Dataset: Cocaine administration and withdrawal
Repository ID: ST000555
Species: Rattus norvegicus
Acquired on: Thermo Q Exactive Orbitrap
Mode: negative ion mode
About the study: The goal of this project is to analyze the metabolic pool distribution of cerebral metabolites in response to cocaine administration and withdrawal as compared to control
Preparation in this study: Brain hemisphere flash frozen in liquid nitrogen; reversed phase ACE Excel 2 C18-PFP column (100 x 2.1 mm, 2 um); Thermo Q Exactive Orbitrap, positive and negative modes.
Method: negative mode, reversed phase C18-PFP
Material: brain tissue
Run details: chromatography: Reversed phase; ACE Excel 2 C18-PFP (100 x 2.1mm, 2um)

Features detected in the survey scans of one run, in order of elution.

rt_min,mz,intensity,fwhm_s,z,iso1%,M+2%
1.74,559.0,7.4e3,2,-,-,-
1.74,534.4,6.5e3,2,-,-,-
1.75,694.0,9.8e3,2,1,59,-
1.76,560.1,1.1e4,2,1,55,-
1.76,542.0,1.1e4,2,-,-,-
1.76,782.3,1.0e4,4,1,46,25
1.76,719.1,6.4e3,3,1,34,-
1.76,544.0,6.3e3,2,-,-,-
1.76,620.3,6.2e3,4,-,-,-
1.76,220.1,6.1e3,3,-,-,-
1.77,352.1,9.6e3,3,1,31,-
1.77,206.1,9.0e3,1,-,-,-
1.77,835.0,6.0e3,4,-,-,-
1.77,661.8,3.4e4,2,1,28,7
1.77,738.9,1.8e4,2,1,31,17
1.77,593.3,1.4e4,2,1,38,13
1.77,200.1,1.1e4,2,-,-,-
1.77,978.1,8.5e3,3,1,81,-
1.77,661.1,8.2e3,3,-,-,-
1.77,467.2,8.1e3,3,-,-,-
1.77,915.9,6.1e3,1,-,-,-
1.77,493.0,5.8e3,1,-,-,-
1.77,761.2,5.7e3,3,-,-,-
1.78,607.3,2.9e4,3,1,45,-
1.78,130.1,2.5e4,2,1,15,-
1.78,609.2,2.0e4,3,-,-,-
1.78,190.1,1.7e4,2,-,-,-
1.78,390.1,1.4e4,3,-,-,-
1.78,458.2,7.9e3,2,1,49,-
1.78,899.3,6.8e3,3,-,-,-
1.78,551.1,6.2e3,3,-,-,-
1.79,900.0,2.4e4,2,1,62,-
1.79,922.3,6.7e3,2,1,81,-
1.79,522.2,6.3e3,3,-,-,-
1.79,916.3,6.0e3,3,-,-,-
1.79,976.8,5.9e3,3,-,-,-
1.79,616.2,5.9e3,2,-,-,-
1.79,334.3,5.7e3,2,-,-,-
1.80,657.0,6.0e3,2,-,-,-
1.81,602.2,6.0e3,5,-,-,-
1.81,187.2,8.5e3,2,-,-,-
1.81,652.8,6.8e3,2,-,-,-
1.81,759.8,6.7e3,3,-,-,-
1.81,428.2,6.6e3,2,1,36,-
1.81,781.1,6.0e3,2,-,-,-
1.82,153.1,2.4e4,2,-,-,-
1.82,489.0,1.2e4,2,-,-,-
1.82,483.8,6.4e3,3,-,-,-
1.82,505.1,5.9e3,3,-,-,-
1.83,443.2,9.3e3,2,1,48,-
1.83,598.0,7.9e3,2,-,-,-
1.84,593.0,7.3e3,2,-,-,-
1.84,341.1,1.3e4,2,1,24,-
1.84,436.3,1.2e4,3,1,38,-
1.84,270.0,1.1e4,2,1,17,-
1.84,304.1,6.6e3,2,-,-,-
1.84,386.1,5.7e3,2,-,-,-
1.85,374.2,9.9e3,3,1,25,-
1.86,272.0,3.2e4,2,1,16,-
1.86,303.2,8.2e3,2,-,-,-
1.86,319.2,6.0e3,4,-,-,-
1.87,356.1,2.2e4,2,-,-,-
1.87,488.1,1.9e4,2,1,35,-
1.87,284.9,1.5e4,1,-,-,-
1.87,241.1,1.4e4,2,1,28,-
1.87,125.0,9.7e3,2,-,-,-
1.87,650.2,5.7e3,4,-,-,-
1.88,499.2,2.7e4,2,1,22,-
1.88,414.2,2.7e4,2,-,-,-
1.88,337.1,9.7e3,2,-,-,-
1.88,349.2,9.5e3,2,1,26,-
1.88,529.3,6.6e3,4,-,-,-
1.88,810.5,5.8e3,4,-,-,-
1.89,526.3,3.4e4,2,1,41,18
1.89,215.2,2.4e4,2,-,-,-
1.89,331.1,1.8e4,2,-,-,-
1.89,332.2,1.6e4,2,-,-,-
1.89,540.4,1.6e4,2,-,-,-
1.89,231.2,1.5e4,2,1,23,-
1.89,385.2,1.3e4,2,1,37,-
1.89,239.1,1.1e4,2,-,-,-
1.89,154.1,1.0e4,3,-,-,-
1.89,551.2,9.4e3,4,-,-,-
1.89,596.3,9.2e3,3,1,57,-
1.89,333.2,7.3e3,2,-,-,-
1.89,580.4,6.5e3,2,1,59,-
1.89,491.2,6.1e3,3,-,-,-
1.89,253.2,5.9e3,4,-,-,-
1.90,345.1,2.9e4,2,1,27,10
1.90,715.3,2.7e4,2,1,41,15
1.90,249.1,2.2e4,2,1,23,-
1.90,187.1,1.9e4,2,-,-,-
1.90,367.3,1.4e4,2,-,-,-
1.90,344.2,1.3e4,2,-,-,-
1.90,358.2,1.1e4,3,-,-,-
1.90,315.2,1.1e4,2,-,-,-
1.90,560.3,1.0e4,2,1,39,-
1.90,541.4,9.5e3,3,1,52,27
1.90,714.1,8.5e3,2,-,-,-
1.90,894.3,8.0e3,3,-,-,-
1.90,316.2,7.6e3,2,1,35,-
1.90,520.3,6.5e3,3,-,-,-
1.90,698.4,6.3e3,2,-,-,-
1.90,318.3,6.3e3,4,-,-,-
1.90,348.2,6.1e3,3,-,-,-
1.90,245.1,3.5e4,2,1,16,10
1.90,311.1,3.1e4,2,1,20,-
1.90,272.1,2.0e4,2,-,-,-
1.90,240.1,1.5e4,3,-,-,-
1.90,413.0,1.1e4,1,-,-,-
1.90,415.2,8.0e3,3,-,-,-
1.90,858.3,7.6e3,3,1,63,-
1.90,746.2,7.6e3,3,1,62,-
1.90,170.2,7.0e3,2,-,-,-
1.90,379.2,6.9e3,4,-,-,-
1.90,188.1,6.6e3,2,-,-,-
1.90,523.2,6.2e3,3,-,-,-
1.91,745.6,1.0e4,4,-,-,-
1.91,359.3,7.3e3,4,-,-,-
1.91,210.1,7.2e3,1,-,-,-
1.91,360.2,6.5e3,2,-,-,-
1.92,683.1,1.8e4,2,1,30,25
1.92,308.2,1.6e4,4,-,-,-
1.92,314.2,1.3e4,2,-,-,-
1.92,147.0,1.2e4,2,1,18,-
1.92,259.1,1.1e4,2,1,29,-
1.92,329.1,1.0e4,2,-,-,-
1.92,940.8,1.0e4,4,1,44,-
1.92,732.2,8.0e3,2,-,-,-
1.92,298.2,7.6e3,3,-,-,-
1.92,691.2,7.0e3,3,-,-,-
1.92,300.2,7.0e3,4,-,-,-
1.92,357.2,6.4e3,2,-,-,-
1.92,330.1,6.3e3,3,-,-,-
1.92,473.2,6.2e3,4,-,-,-
1.92,647.1,5.7e3,3,-,-,-
1.93,293.1,1.9e4,2,-,-,-
1.93,516.3,1.3e4,3,1,43,-
1.93,322.2,1.2e4,1,1,28,-
1.93,351.1,9.5e3,2,-,-,-
1.93,536.2,8.1e3,2,1,35,-
1.93,375.2,7.8e3,2,-,-,-
1.93,355.1,7.4e3,5,-,-,-
1.93,335.2,6.9e3,2,-,-,-
1.93,572.3,6.9e3,2,1,49,-
1.93,556.3,6.4e3,4,-,-,-
1.93,463.2,6.0e3,4,-,-,-
1.93,532.3,6.0e3,2,-,-,-
1.93,563.3,5.9e3,2,-,-,-
1.93,518.3,5.7e3,1,-,-,-
1.93,417.2,1.0e4,2,1,26,-
1.93,355.3,9.1e3,4,-,-,-
1.93,194.1,8.8e3,2,-,-,-
1.94,675.3,8.8e3,2,1,43,-
1.94,279.2,6.2e3,4,-,-,-
1.95,434.1,3.0e4,2,1,15,-
1.95,387.0,2.6e4,2,1,28,14
1.95,459.2,9.1e3,3,-,-,-
1.95,219.1,7.1e3,3,-,-,-
1.96,445.1,2.3e4,2,1,29,-
1.96,467.1,7.9e3,2,-,-,-
1.97,134.0,3.8e4,2,-,-,-
1.97,361.1,2.4e4,2,1,24,-
1.97,533.0,1.4e4,3,1,39,-
1.97,488.4,1.1e4,2,-,-,-
1.97,842.3,1.0e4,5,1,47,-
1.97,628.0,8.2e3,1,1,51,-
1.97,349.9,6.7e3,1,-,-,-
1.97,555.1,6.3e3,5,-,-,-
1.98,300.2,7.0e3,2,-,-,-
1.99,194.1,3.1e4,2,1,13,-
1.99,267.1,1.5e4,3,-,-,-
1.99,283.1,9.3e3,3,-,-,-
1.99,702.2,7.6e3,4,-,-,-
2.00,477.2,1.3e4,2,-,-,-
2.00,651.3,8.2e3,4,-,-,-
2.00,999.0,6.3e3,3,-,-,-
2.00,528.2,6.1e3,3,-,-,-
2.00,725.1,1.4e4,2,1,21,-
2.00,592.1,1.2e4,3,1,38,19
2.00,319.1,8.8e3,3,-,-,-
2.00,402.2,6.7e3,2,-,-,-
2.00,251.1,5.8e3,2,-,-,-
2.01,590.3,1.5e4,4,1,43,-
2.01,475.2,1.3e4,3,-,-,-
2.01,961.6,8.8e3,1,1,63,-
2.02,178.1,1.1e4,2,-,-,-
2.02,637.3,6.3e3,2,-,-,-
2.03,416.2,2.4e4,2,1,26,-
2.03,175.1,2.1e4,2,-,-,-
2.03,174.0,1.6e4,2,-,-,-
2.03,312.2,6.3e3,2,-,-,-
2.04,311.1,1.4e4,2,-,-,-
2.04,135.0,6.4e3,3,-,-,-
2.04,754.1,2.7e4,2,1,47,19
2.04,437.9,1.4e4,1,-,-,-
2.04,179.1,1.0e4,2,-,-,-
2.04,406.2,9.4e3,2,1,31,-
2.04,116.1,6.2e3,2,-,-,-
2.05,411.2,2.0e4,2,1,19,-
